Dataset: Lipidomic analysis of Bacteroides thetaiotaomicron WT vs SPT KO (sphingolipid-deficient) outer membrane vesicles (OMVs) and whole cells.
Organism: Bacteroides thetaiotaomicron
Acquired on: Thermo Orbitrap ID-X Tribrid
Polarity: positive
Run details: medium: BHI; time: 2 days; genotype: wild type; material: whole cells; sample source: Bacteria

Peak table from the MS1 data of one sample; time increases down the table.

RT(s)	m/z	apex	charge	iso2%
804	720.784	1.5e5	-	-
804	518.843	9.4e4	-	-
804	652.855	9.4e4	-	-
804	441.898	9.4e4	-	-
804	659.287	8.6e4	-	-
804	566.823	8.4e4	-	-
805	754.782	2.5e5	-	-
805	446.911	1.6e5	-	-
805	830.768	1.0e5	-	-
805	674.811	8.8e4	-	-
805	938.712	8.6e4	-	-
805	641.816	7.8e4	-	-
805	1424.391	3.7e5	1	-
805	1429.389	2.1e5	-	-
805	274.975	1.9e5	-	-
805	346.908	1.4e5	-	-
805	734.800	8.2e4	-	-
805	647.811	7.5e4	-	-
805	714.825	7.5e4	-	-
806	454.910	2.7e5	-	-
806	584.868	1.4e5	-	-
806	637.306	1.1e5	-	-
806	444.888	8.1e4	-	-
806	687.798	8.2e4	-	-
806	688.969	8.0e4	-	-
807	400.879	3.7e5	-	-
807	324.952	2.3e5	-	-
807	522.897	1.4e5	-	-
807	669.995	1.2e5	-	-
807	706.827	1.1e5	-	-
807	468.390	7.6e4	-	-
807	202.934	1.2e5	-	-
807	200.938	7.5e4	-	-
807	682.795	7.4e4	-	-
808	646.780	2.2e5	-	-
808	250.178	9.6e4	-	-
808	549.829	8.2e4	-	-
808	424.363	7.6e4	-	-
808	260.959	5.1e5	-	-
808	576.869	1.5e5	-	-
